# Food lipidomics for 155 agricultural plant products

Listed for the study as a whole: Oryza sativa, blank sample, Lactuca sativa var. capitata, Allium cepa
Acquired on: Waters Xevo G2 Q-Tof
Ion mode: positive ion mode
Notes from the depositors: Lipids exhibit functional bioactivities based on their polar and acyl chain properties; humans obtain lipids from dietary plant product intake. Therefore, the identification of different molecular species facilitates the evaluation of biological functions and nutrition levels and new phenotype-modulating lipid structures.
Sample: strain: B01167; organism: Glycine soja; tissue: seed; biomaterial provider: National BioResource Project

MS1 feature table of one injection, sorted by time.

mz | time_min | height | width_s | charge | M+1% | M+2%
195.104 | 12.96 | 6.9e2 | 7 | - | - | -
285.136 | 12.97 | 6.3e2 | 1 | - | - | -
195.132 | 12.97 | 7.5e2 | 3 | - | - | -
193.145 | 12.97 | 5.7e2 | 8 | - | - | -
225.112 | 12.97 | 9.4e2 | 6 | - | - | -
209.118 | 12.97 | 7.2e2 | 3 | - | - | -
244.153 | 12.97 | 6.3e2 | 3 | - | - | -
228.195 | 12.98 | 1.4e3 | 6 | - | - | -
251.187 | 12.98 | 1.2e3 | 3 | - | - | -
279.161 | 12.98 | 1.1e3 | 2 | - | - | -
245.142 | 12.98 | 1.1e3 | 3 | - | - | -
213.109 | 12.98 | 9.5e2 | 4 | - | - | -
246.169 | 12.98 | 9.1e2 | 4 | - | - | -
239.132 | 12.99 | 6.1e2 | 2 | 1 | 23 | -
228.199 | 12.99 | 1.0e3 | 2 | - | - | -
127.078 | 12.99 | 6.0e2 | 7 | - | - | -
213.146 | 12.99 | 5.9e2 | 2 | - | - | -
116.073 | 13.00 | 6.5e2 | 1 | - | - | -
225.149 | 13.00 | 6.3e2 | 4 | - | - | -
151.113 | 13.00 | 5.7e2 | 2 | - | - | -
201.114 | 13.00 | 8.3e2 | 4 | - | - | -
155.070 | 13.00 | 7.0e2 | 4 | - | - | -
271.152 | 13.00 | 6.3e2 | 3 | - | - | -
121.103 | 13.00 | 5.9e2 | 2 | - | - | -
239.124 | 13.01 | 6.6e2 | 1 | - | - | -
139.050 | 13.01 | 6.5e2 | 5 | - | - | -
183.101 | 13.01 | 1.3e3 | 2 | - | - | -
391.283 | 13.01 | 9.4e2 | 2 | - | - | -
260.150 | 13.01 | 9.1e2 | 6 | - | - | -
215.128 | 13.01 | 6.2e2 | 9 | - | - | -
139.077 | 13.01 | 6.1e2 | 9 | - | - | -
147.932 | 13.02 | 1.8e3 | 10 | - | - | -
193.124 | 13.02 | 1.0e3 | 1 | - | - | -
251.182 | 13.02 | 8.7e2 | 2 | - | - | -
193.147 | 13.02 | 6.6e2 | 2 | - | - | -
251.128 | 13.03 | 7.0e2 | 6 | - | - | -
171.150 | 13.03 | 8.8e2 | 7 | - | - | -
237.144 | 13.03 | 8.5e2 | 2 | - | - | -
241.145 | 13.03 | 7.3e2 | 7 | - | - | -
242.147 | 13.04 | 6.1e2 | 2 | - | - | -
200.061 | 13.04 | 6.0e2 | 5 | - | - | -
115.078 | 13.04 | 5.8e2 | 8 | - | - | -
171.106 | 13.04 | 5.8e2 | 3 | - | - | -
228.132 | 13.04 | 5.6e2 | 4 | - | - | -
274.168 | 13.04 | 7.2e2 | 4 | - | - | -
239.127 | 13.05 | 8.7e2 | 2 | - | - | -
244.158 | 13.05 | 7.9e2 | 4 | - | - | -
288.180 | 13.05 | 7.4e2 | 3 | - | - | -
185.116 | 13.05 | 6.6e2 | 3 | - | - | -
181.086 | 13.05 | 5.6e2 | 4 | - | - | -
225.110 | 13.05 | 9.9e2 | 2 | - | - | -
269.141 | 13.05 | 8.5e2 | 3 | - | - | -
262.168 | 13.05 | 7.9e2 | 1 | - | - | -
203.130 | 13.05 | 6.1e2 | 3 | - | - | -
197.120 | 13.06 | 1.2e3 | 3 | - | - | -
228.127 | 13.06 | 7.6e2 | 1 | - | - | -
134.120 | 13.06 | 5.8e2 | 2 | - | - | -
129.102 | 13.06 | 9.6e2 | 3 | - | - | -
211.098 | 13.06 | 8.1e2 | 6 | - | - | -
262.161 | 13.07 | 1.1e3 | 1 | - | - | -
251.185 | 13.07 | 9.3e2 | 9 | - | - | -
139.047 | 13.07 | 9.1e2 | 4 | - | - | -
279.163 | 13.07 | 9.1e2 | 1 | - | - | -
213.149 | 13.07 | 1.0e3 | 4 | - | - | -
228.199 | 13.07 | 8.9e2 | 3 | - | - | -
215.134 | 13.07 | 6.3e2 | 2 | - | - | -
391.282 | 13.07 | 8.7e2 | 3 | - | - | -
193.120 | 13.07 | 6.3e2 | 2 | - | - | -
253.144 | 13.08 | 8.3e2 | 9 | - | - | -
141.093 | 13.08 | 6.3e2 | 4 | - | - | -
188.959 | 13.08 | 1.6e3 | 22 | - | - | -
137.098 | 13.08 | 8.4e2 | 3 | - | - | -
165.088 | 13.08 | 6.9e2 | 3 | - | - | -
255.164 | 13.09 | 9.5e2 | 2 | - | - | -
244.153 | 13.09 | 8.3e2 | 2 | - | - | -
260.146 | 13.09 | 6.8e2 | 2 | - | - | -
195.121 | 13.09 | 5.8e2 | 2 | - | - | -
211.134 | 13.09 | 1.7e3 | 13 | - | - | -
190.958 | 13.09 | 1.6e3 | 13 | - | - | -
223.132 | 13.10 | 6.5e2 | 5 | - | - | -
125.989 | 13.10 | 6.0e2 | 1 | - | - | -
245.139 | 13.10 | 8.8e2 | 1 | - | - | -
105.956 | 13.10 | 1.0e3 | 2 | - | - | -
269.137 | 13.10 | 6.6e2 | 4 | - | - | -
391.289 | 13.11 | 9.6e2 | 3 | - | - | -
260.151 | 13.11 | 9.0e2 | 3 | - | - | -
171.101 | 13.11 | 1.2e3 | 3 | - | - | -
225.114 | 13.12 | 1.2e3 | 3 | - | - | -
153.092 | 13.12 | 6.5e2 | 6 | - | - | -
286.175 | 13.12 | 6.0e2 | 2 | - | - | -
113.061 | 13.13 | 6.5e2 | 3 | - | - | -
272.141 | 13.13 | 6.3e2 | 2 | - | - | -
130.162 | 13.13 | 5.7e2 | 4 | - | - | -
103.957 | 13.13 | 1.9e3 | 22 | - | - | -
274.165 | 13.13 | 1.0e3 | 2 | - | - | -
213.119 | 13.13 | 7.3e2 | 3 | - | - | -
267.130 | 13.13 | 6.4e2 | 2 | - | - | -
237.150 | 13.13 | 6.3e2 | 6 | - | - | -
215.130 | 13.13 | 7.7e2 | 3 | - | - | -
267.119 | 13.13 | 5.9e2 | 3 | - | - | -
302.197 | 13.13 | 5.8e2 | 2 | - | - | -
244.159 | 13.14 | 1.0e3 | 2 | - | - | -
141.092 | 13.14 | 7.2e2 | 2 | - | - | -
139.051 | 13.14 | 1.0e3 | 10 | - | - | -
241.111 | 13.14 | 9.0e2 | 3 | - | - | -
139.077 | 13.14 | 5.7e2 | 9 | - | - | -
147.933 | 13.15 | 2.0e3 | 2 | - | - | -
318.190 | 13.15 | 9.0e2 | 3 | - | - | -
171.150 | 13.15 | 8.8e2 | 10 | - | - | -
195.103 | 13.15 | 6.3e2 | 5 | - | - | -
213.112 | 13.15 | 1.0e3 | 7 | - | - | -
201.115 | 13.15 | 9.3e2 | 8 | - | - | -
253.147 | 13.15 | 9.0e2 | 4 | - | - | -
391.286 | 13.16 | 8.4e2 | 4 | - | - | -
195.122 | 13.16 | 6.8e2 | 4 | - | - | -
269.140 | 13.16 | 6.7e2 | 2 | - | - | -
267.158 | 13.16 | 6.5e2 | 11 | - | - | -
211.136 | 13.17 | 2.0e3 | 7 | - | - | -
107.091 | 13.17 | 8.3e2 | 2 | - | - | -
279.159 | 13.17 | 8.1e2 | 9 | - | - | -
228.196 | 13.17 | 8.1e2 | 2 | - | - | -
243.125 | 13.17 | 6.3e2 | 3 | - | - | -
288.179 | 13.17 | 5.8e2 | 3 | - | - | -
211.133 | 13.17 | 1.9e3 | 17 | - | - | -
246.175 | 13.18 | 1.2e3 | 3 | - | - | -
260.155 | 13.18 | 9.1e2 | 4 | - | - | -
129.104 | 13.18 | 8.2e2 | 5 | - | - | -
274.173 | 13.18 | 7.4e2 | 6 | - | - | -
185.121 | 13.18 | 6.7e2 | 6 | - | - | -
209.118 | 13.18 | 9.5e2 | 10 | - | - | -
267.151 | 13.18 | 6.6e2 | 5 | - | - | -
239.158 | 13.20 | 7.8e2 | 5 | - | - | -
255.162 | 13.20 | 5.9e2 | 5 | - | - | -
193.124 | 13.20 | 6.0e2 | 5 | - | - | -
260.152 | 13.21 | 9.1e2 | 7 | - | - | -
211.097 | 13.21 | 9.0e2 | 7 | - | - | -
253.142 | 13.21 | 8.0e2 | 2 | - | - | -
147.932 | 13.23 | 2.2e3 | 19 | - | - | -
211.092 | 13.23 | 1.0e3 | 5 | - | - | -
171.137 | 13.23 | 7.5e2 | 2 | - | - | -
195.141 | 13.23 | 6.0e2 | 3 | - | - | -
195.131 | 13.23 | 1.4e3 | 3 | - | - | -
255.124 | 13.23 | 7.8e2 | 4 | - | - | -
245.139 | 13.23 | 6.8e2 | 5 | - | - | -
228.199 | 13.24 | 1.0e3 | 4 | - | - | -
229.137 | 13.24 | 8.7e2 | 5 | - | - | -
246.172 | 13.24 | 9.9e2 | 6 | - | - | -
159.110 | 13.24 | 8.8e2 | 2 | - | - | -
288.181 | 13.24 | 8.3e2 | 6 | - | - | -
199.095 | 13.24 | 7.1e2 | 5 | - | - | -
179.109 | 13.24 | 6.6e2 | 2 | - | - | -
141.092 | 13.26 | 8.9e2 | 4 | - | - | -
239.130 | 13.26 | 8.6e2 | 2 | - | - | -
229.148 | 13.27 | 1.4e3 | 5 | - | - | -
101.060 | 13.27 | 9.9e2 | 2 | - | - | -
139.043 | 13.27 | 6.6e2 | 3 | - | - | -
115.076 | 13.27 | 6.4e2 | 3 | - | - | -
241.144 | 13.27 | 9.0e2 | 8 | - | - | -
225.116 | 13.28 | 9.8e2 | 3 | - | - | -
267.121 | 13.29 | 9.3e2 | 5 | - | - | -
105.956 | 13.29 | 7.0e2 | 6 | - | - | -
245.140 | 13.29 | 6.5e2 | 2 | - | - | -
276.141 | 13.29 | 5.9e2 | 5 | - | - | -
227.125 | 13.29 | 2.2e3 | 2 | - | - | -
167.108 | 13.29 | 1.0e3 | 15 | - | - | -
187.097 | 13.29 | 9.0e2 | 2 | - | - | -
243.120 | 13.29 | 8.6e2 | 3 | - | - | -
111.081 | 13.29 | 6.5e2 | 3 | - | - | -
274.166 | 13.30 | 8.8e2 | 9 | - | - | -
241.148 | 13.30 | 6.9e2 | 3 | - | - | -
209.120 | 13.31 | 8.8e2 | 5 | - | - | -
213.105 | 13.31 | 7.5e2 | 2 | - | - | -
211.092 | 13.31 | 1.0e3 | 2 | - | - | -
169.122 | 13.31 | 7.0e2 | 4 | - | - | -
229.103 | 13.31 | 6.8e2 | 3 | - | - | -
260.149 | 13.33 | 9.3e2 | 5 | - | - | -
211.131 | 13.33 | 1.2e3 | 3 | - | - | -
223.130 | 13.33 | 7.3e2 | 2 | - | - | -
253.144 | 13.34 | 1.0e3 | 3 | - | - | -
167.105 | 13.34 | 8.1e2 | 2 | - | - | -
185.119 | 13.34 | 8.0e2 | 6 | - | - | -
185.080 | 13.34 | 6.7e2 | 7 | - | - | -
229.109 | 13.34 | 6.5e2 | 3 | - | - | -
237.183 | 13.34 | 6.3e2 | 1 | - | - | -
239.161 | 13.34 | 5.7e2 | 4 | - | - | -
391.285 | 13.34 | 7.4e2 | 8 | - | - | -
255.158 | 13.35 | 9.5e2 | 2 | - | - | -
115.079 | 13.35 | 8.3e2 | 4 | - | - | -
202.118 | 13.35 | 6.4e2 | 3 | - | - | -
251.191 | 13.35 | 5.8e2 | 3 | - | - | -
241.143 | 13.35 | 7.3e2 | 2 | - | - | -
139.080 | 13.35 | 6.6e2 | 7 | - | - | -
285.174 | 13.35 | 6.2e2 | 6 | - | - | -
135.107 | 13.35 | 5.9e2 | 1 | - | - | -
271.155 | 13.35 | 5.9e2 | 2 | - | - | -
201.116 | 13.36 | 1.1e3 | 3 | - | - | -
244.156 | 13.36 | 9.4e2 | 13 | - | - | -
153.093 | 13.36 | 9.2e2 | 9 | - | - | -
167.109 | 13.36 | 1.2e3 | 2 | - | - | -
195.123 | 13.36 | 6.7e2 | 4 | - | - | -
